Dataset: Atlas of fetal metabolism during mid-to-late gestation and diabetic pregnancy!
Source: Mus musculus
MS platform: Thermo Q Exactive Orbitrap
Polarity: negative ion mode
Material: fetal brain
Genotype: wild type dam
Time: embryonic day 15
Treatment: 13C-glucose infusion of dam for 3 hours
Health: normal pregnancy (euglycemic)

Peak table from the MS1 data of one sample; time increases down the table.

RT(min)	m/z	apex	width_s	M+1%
6.69	332.858	4.7e4	16	-
6.69	330.860	4.0e4	19	-
6.69	96.943	4.0e4	13	-
6.69	268.930	4.0e4	16	-
6.69	265.002	2.5e4	29	-
6.69	342.073	2.1e4	13	-
6.69	220.936	1.7e4	29	-
6.74	187.091	1.4e5	26	-
6.74	94.924	1.0e5	22	-
6.74	269.015	6.1e4	22	-
6.74	267.017	5.6e4	16	-
6.74	184.081	4.3e4	22	-
6.74	325.094	4.2e4	19	-
6.74	314.905	3.7e4	16	-
6.74	134.864	3.0e4	38	-
6.74	138.874	2.9e4	13	-
6.74	255.881	2.6e4	16	-
6.79	199.804	2.1e5	19	-
6.79	305.044	1.5e5	38	-
6.79	92.927	1.3e5	19	-
6.79	134.893	1.2e5	34	-
6.79	220.057	1.1e5	19	-
6.79	174.039	1.0e5	38	-
6.79	288.992	8.5e4	19	-
6.79	290.990	7.3e4	19	-
6.79	304.015	7.1e4	19	-
6.79	363.022	6.3e4	19	-
6.79	285.045	6.2e4	22	-
6.79	118.044	6.1e4	22	-
6.79	306.012	5.1e4	16	-
6.79	373.098	5.1e4	19	-
6.79	390.980	5.0e4	25	-
6.79	222.064	4.7e4	16	-
6.79	371.135	4.5e4	13	-
6.79	572.078	4.4e4	22	-
6.79	369.084	4.2e4	31	-
6.79	222.055	4.1e4	16	-
6.79	381.083	4.1e4	16	-
6.79	420.107	3.6e4	19	-
6.79	211.082	3.5e4	19	-
6.79	96.994	3.5e4	16	-
6.79	170.832	3.1e4	19	-
6.79	227.043	2.8e4	25	-
6.79	292.003	2.7e4	16	-
6.79	188.067	2.5e4	22	-
6.79	287.972	2.3e4	16	-
6.79	186.087	2.1e4	25	-
6.84	247.040	2.2e5	19	29
6.84	246.046	2.1e5	19	-
6.84	170.996	2.1e5	28	-
6.84	286.911	2.0e5	22	-
6.84	290.087	1.8e5	19	-
6.84	195.009	1.5e5	16	-
6.84	225.064	1.4e5	22	-
6.84	247.049	1.4e5	16	-
6.84	326.064	1.3e5	19	-
6.84	209.933	1.3e5	19	-
6.84	308.115	1.2e5	16	-
6.84	249.056	1.0e5	19	-
6.84	288.908	9.6e4	22	-
6.84	418.111	7.8e4	19	-
6.84	274.177	7.4e4	19	-
6.84	227.007	7.1e4	28	-
6.84	344.074	6.9e4	16	-
6.84	238.960	6.9e4	16	-
6.84	139.983	6.8e4	19	-
6.84	154.026	6.8e4	16	-
6.84	246.019	6.5e4	22	-
6.84	236.962	6.1e4	16	-
6.84	311.108	5.8e4	12	-
6.84	232.924	5.7e4	19	-
6.84	233.967	5.6e4	13	-
6.84	311.032	5.6e4	13	-
6.84	364.984	5.4e4	35	-
6.84	196.064	5.3e4	25	-
6.84	227.103	5.3e4	88	-
6.84	211.930	5.1e4	22	-
6.84	250.050	5.0e4	13	-
6.84	88.003	4.4e4	87	-
6.84	382.994	4.1e4	19	-
6.84	344.109	4.0e4	16	-
6.84	297.052	4.0e4	13	-
6.84	250.060	4.0e4	13	-
6.84	227.036	3.3e4	22	-
6.84	203.103	2.7e4	16	-
6.90	300.129	2.1e5	19	20
6.90	244.022	2.0e5	22	-
6.90	72.008	1.9e5	22	-
6.90	87.007	1.9e5	49	-
6.90	144.005	1.8e5	28	-
6.90	321.000	1.8e5	19	-
6.90	319.002	1.7e5	19	-
6.90	178.005	1.6e5	16	-
6.90	300.001	1.5e5	16	-
6.90	195.081	1.2e5	24	-
6.90	185.011	1.1e5	22	-
6.90	295.054	1.0e5	16	-
6.90	318.012	7.7e4	19	-
6.90	209.065	7.3e4	25	-
6.90	114.029	7.1e4	19	-
6.90	245.006	7.0e4	37	-
6.90	245.094	7.0e4	16	-
6.90	118.067	6.9e4	19	-
6.90	321.048	6.4e4	22	-
6.90	317.049	6.4e4	12	-
6.90	118.014	6.4e4	19	-
6.90	214.995	6.2e4	28	-
6.90	118.055	5.4e4	16	-
6.90	306.149	5.2e4	12	-
6.90	222.024	4.5e4	12	-
6.90	313.003	3.9e4	28	-
6.90	299.005	3.5e4	12	-
6.90	171.076	3.4e4	13	-
6.90	318.063	3.3e4	16	-
6.90	174.007	3.3e4	19	-
6.90	287.911	3.2e4	19	-
6.90	261.067	2.9e4	12	-
6.90	97.003	2.9e4	12	-
6.90	247.003	2.6e4	22	-
6.90	118.021	2.2e4	38	-
6.90	238.075	2.1e4	12	-
6.95	74.023	1.9e5	25	-
6.95	195.123	1.7e5	24	-
6.95	195.041	1.6e5	21	-
6.95	377.001	1.4e5	19	-
6.95	385.115	1.4e5	19	-
6.95	431.103	1.4e5	19	-
6.95	276.094	1.4e5	16	-
6.95	395.011	1.4e5	16	-
6.95	381.030	1.2e5	44	-
6.95	328.124	9.8e4	19	-
6.95	256.049	8.9e4	25	-
6.95	158.042	8.8e4	16	-
6.95	321.097	8.6e4	19	-
6.95	298.028	8.3e4	12	-
6.95	227.031	8.0e4	31	-
6.95	227.087	7.9e4	25	-
6.95	369.015	6.7e4	12	-
6.95	329.138	6.6e4	16	-
6.95	278.063	6.1e4	19	-
6.95	281.073	5.8e4	16	-
6.95	119.047	5.8e4	22	-
6.95	140.031	5.0e4	16	-
6.95	343.050	4.5e4	27	-
6.95	384.118	4.2e4	15	-
6.95	376.004	4.0e4	12	-
6.95	429.087	4.0e4	12	-
6.95	259.078	3.9e4	12	-
6.95	421.027	3.8e4	19	-
6.95	208.045	3.1e4	34	-
6.95	248.070	2.9e4	16	-
6.95	246.961	2.7e4	317	-
6.95	228.954	2.6e4	25	-
7.00	118.035	2.0e5	15	-
7.00	399.094	1.8e5	16	-
7.00	381.071	1.7e5	22	-
7.00	242.079	1.6e5	16	-
7.00	391.108	1.5e5	15	-
7.00	443.120	1.5e5	19	20
7.00	149.044	1.4e5	25	-
7.00	118.084	1.2e5	15	-
7.00	118.054	1.1e5	22	-
7.00	223.049	1.1e5	19	-
7.00	366.120	1.0e5	22	-
7.00	449.113	8.1e4	22	-
7.00	226.957	7.8e4	34	-
7.00	218.042	7.0e4	22	-
7.00	433.111	6.8e4	12	-
7.00	201.070	6.4e4	24	-
7.00	183.030	6.2e4	41	-
7.00	405.087	5.9e4	15	-
7.00	302.072	5.5e4	15	-
7.00	198.060	5.4e4	19	-
7.00	375.113	4.6e4	19	-
7.00	134.044	4.4e4	19	-
7.00	221.066	4.3e4	22	-
7.00	413.109	2.8e4	12	-
7.00	220.039	2.7e4	12	-
7.00	72.992	2.7e4	31	-
7.00	365.124	2.6e4	16	-
7.05	309.093	2.0e5	18	-
7.05	304.134	1.7e5	16	-
7.05	195.059	1.5e5	22	-
7.05	194.979	1.4e5	21	-
7.05	118.016	1.2e5	25	-
7.05	177.039	8.1e4	22	-
7.05	195.062	6.5e4	16	-
7.05	383.099	6.3e4	16	-
7.05	226.906	5.5e4	34	-
7.05	398.097	5.2e4	16	-
7.05	357.066	4.8e4	50	-
7.05	386.093	4.7e4	16	-
7.05	217.118	4.7e4	16	-
7.05	301.123	4.3e4	12	-
7.05	395.062	4.1e4	12	-
7.05	182.974	3.7e4	170	-
7.05	219.036	2.8e4	16	-
7.05	187.060	2.6e4	19	-
7.05	190.949	2.5e4	47	-
7.10	79.955	1.6e5	15	-
7.10	297.972	1.5e5	12	-
7.10	190.031	1.4e5	18	-
7.10	282.051	1.4e5	12	-
7.10	195.023	9.8e4	12	-
7.10	299.100	7.2e4	21	-
7.10	195.013	5.0e4	18	-
7.10	78.957	4.4e4	33	-
7.10	124.999	3.6e4	12	-
7.10	94.992	3.1e4	18	-
7.10	207.014	2.3e4	12	-
7.16	231.098	1.3e5	24	-
7.16	226.048	1.1e5	15	-
7.16	194.976	9.8e4	21	-
7.16	334.080	6.3e4	12	-
7.16	637.194	6.3e4	12	-
7.16	184.986	2.8e4	75	-
7.20	310.090	1.7e5	15	-
7.20	279.076	1.6e5	24	-
7.20	314.018	1.1e5	18	-
7.20	155.064	7.5e4	63	-
7.20	254.033	6.6e4	30	-
7.20	152.994	6.6e4	15	-
7.20	329.123	4.2e4	34	-
7.25	506.123	1.7e5	18	-
7.25	130.100	1.7e5	18	-
7.25	249.124	1.5e5	18	-
7.25	88.042	1.4e5	24	-
7.25	886.203	1.2e5	21	-
7.25	126.039	7.9e4	18	-
7.25	168.042	7.8e4	27	-
7.25	767.243	6.8e4	18	-
7.25	392.200	6.3e4	15	-
7.30	131.058	2.1e5	21	-
7.30	880.148	1.8e5	18	-
7.30	248.916	1.7e5	18	-
7.30	277.058	1.6e5	36	-
7.30	249.061	1.4e5	9	-
7.30	761.188	1.4e5	21	-
7.30	152.043	1.3e5	27	-
7.30	294.028	1.0e5	24	-
7.30	334.044	8.8e4	27	-
7.30	182.988	8.6e4	134	-
7.30	310.125	8.3e4	12	-
7.30	341.149	7.5e4	27	-
7.30	89.036	6.9e4	18	-
7.30	892.257	6.8e4	15	-
7.30	128.006	6.4e4	24	-
7.30	81.951	5.9e4	27	-
7.30	93.971	4.6e4	21	-
7.30	638.171	4.4e4	18	-
7.35	88.030	2.1e5	18	-
7.35	130.045	1.8e5	21	-
7.35	88.061	1.7e5	24	-
7.35	88.018	1.5e5	21	-
7.35	106.979	1.3e5	18	-
7.35	337.088	1.3e5	27	-
7.35	363.073	1.2e5	12	-
7.35	145.040	1.1e5	24	-
7.35	319.077	9.7e4	12	-
7.35	149.985	8.3e4	24	-
7.35	125.965	7.3e4	21	-
7.35	207.989	6.6e4	30	-
7.35	321.104	5.9e4	21	-
7.35	369.066	4.8e4	48	-
7.35	882.144	3.3e4	18	-
7.40	749.078	1.6e5	27	-
7.40	249.127	1.6e5	15	-
7.40	167.996	1.5e5	21	-
7.40	793.169	1.2e5	18	-
7.40	88.049	1.2e5	24	-
7.40	249.066	1.1e5	21	-
7.40	253.001	1.0e5	36	-
7.40	126.040	9.8e4	21	-
7.40	130.078	9.2e4	21	-
7.40	276.130	7.2e4	12	-
7.40	73.567	7.0e4	15	-
7.40	228.080	6.6e4	21	-
7.40	145.049	6.1e4	39	-
7.40	751.074	5.5e4	24	-
7.40	341.072	5.5e4	24	-
7.40	202.071	5.2e4	27	-
7.40	304.078	5.0e4	24	-
7.40	721.098	4.8e4	21	-
7.40	128.001	4.7e4	24	-
7.40	93.016	3.4e4	182	-
7.40	95.004	3.2e4	36	-
7.45	112.986	2.1e5	49	-
7.45	145.015	1.8e5	15	-
7.45	145.079	1.6e5	27	-
7.45	596.083	1.2e5	18	-
7.45	349.065	1.1e5	18	-
7.45	182.897	1.0e5	52	-
7.45	236.004	1.0e5	39	-
7.45	83.012	9.2e4	55	-
7.45	425.053	9.1e4	21	-
7.45	550.067	8.8e4	18	-
7.45	201.020	8.3e4	21	-
7.45	197.974	6.8e4	30	-
7.45	130.013	6.8e4	61	-
7.45	874.092	6.6e4	24	-
7.45	912.128	6.2e4	21	-
7.45	556.122	6.1e4	18	-
7.45	373.087	5.8e4	24	-
7.45	145.036	5.7e4	15	-
7.45	173.955	5.6e4	27	-
7.45	292.058	5.5e4	24	-
7.45	300.178	5.1e4	21	-
7.45	299.983	4.8e4	18	-
7.45	662.070	4.7e4	18	-
7.45	182.997	3.7e4	24	-
7.45	105.054	3.5e4	108	-
7.50	522.086	1.8e5	18	-
7.50	149.074	1.5e5	24	-
7.50	146.058	1.5e5	24	-
7.50	73.568	1.1e5	12	-
7.50	113.023	9.8e4	42	-
7.50	382.062	8.0e4	33	-
7.50	321.045	5.9e4	24	-
7.50	150.077	5.7e4	15	-
7.50	88.029	3.6e4	30	-
7.50	374.052	3.6e4	24	-
7.50	184.988	2.9e4	24	-
7.55	145.107	2.1e5	24	-
7.55	175.034	2.1e5	30	-
7.55	766.106	1.5e5	18	39
7.55	121.039	1.2e5	24	-
7.55	238.020	1.2e5	30	-
7.55	365.134	1.1e5	21	-
7.55	254.697	1.0e5	12	-
7.55	167.042	9.5e4	21	-
7.55	145.084	6.1e4	15	-
7.60	175.039	1.5e5	30	-
7.60	188.103	1.4e5	18	-
7.60	175.011	1.3e5	24	-
7.60	323.072	3.7e4	30	-
7.60	238.108	3.0e4	42	-
7.60	157.086	2.8e4	21	-
7.65	471.103	2.0e5	18	-
7.65	378.071	1.7e5	21	-
7.65	556.104	1.3e5	15	-
7.65	220.072	1.1e5	21	-
7.65	182.955	9.1e4	129	-
7.65	394.098	7.4e4	15	-
7.65	321.129	5.7e4	15	-
7.65	322.020	5.6e4	21	-
7.65	276.109	4.6e4	15	-
7.65	85.999	3.9e4	21	-
7.65	437.019	3.1e4	12	-
7.70	375.036	2.1e5	33	-
7.70	264.108	1.8e5	18	-
7.70	401.056	1.6e5	36	25
7.70	444.171	1.2e5	18	-
7.70	221.076	1.2e5	24	-
7.70	219.069	1.2e5	24	-
7.70	173.992	4.7e4	15	-
7.70	161.055	4.0e4	18	-
7.70	196.028	3.7e4	21	-
7.76	481.099	1.5e5	18	-
7.76	328.057	1.3e5	18	-
7.76	393.047	1.0e5	27	-
7.76	339.062	9.3e4	21	-
7.76	339.084	9.2e4	18	-
7.76	182.991	8.7e4	111	-
7.76	453.072	8.1e4	15	-
7.76	278.033	7.4e4	39	-
7.76	143.045	4.5e4	18	-
7.76	225.098	4.0e4	21	-
7.81	390.079	2.1e5	18	-
7.81	272.088	2.1e5	18	-
7.81	130.999	1.9e5	21	-
7.81	614.156	1.8e5	15	44
7.81	323.080	1.7e5	15	-
7.81	74.023	1.6e5	18	-
7.81	292.079	1.2e5	24	-
7.81	288.066	1.0e5	24	-
7.81	175.059	8.5e4	48	-
7.81	129.539	7.9e4	18	-
7.81	328.127	7.7e4	21	-
7.81	76.519	7.4e4	24	-
7.81	353.072	7.2e4	18	-
7.81	135.539	5.7e4	24	-
7.81	380.082	5.6e4	12	-
7.81	358.090	5.5e4	12	-
7.81	153.531	5.5e4	24	-
7.81	182.933	5.1e4	30	-
7.81	99.044	5.0e4	30	-
7.81	341.108	3.7e4	12	-
7.81	182.928	3.6e4	49	-
7.81	293.042	3.2e4	21	-
7.81	182.975	3.1e4	12	-
7.81	102.066	2.8e4	18	-
7.86	307.114	2.0e5	21	-
7.86	521.130	2.0e5	15	32
7.86	306.018	1.9e5	27	-
7.86	324.083	1.7e5	15	33
7.86	320.061	1.6e5	15	-
7.86	306.138	1.6e5	27	-
7.86	147.041	1.4e5	12	-
7.86	148.044	1.1e5	24	-
7.86	96.958	9.4e4	12	-
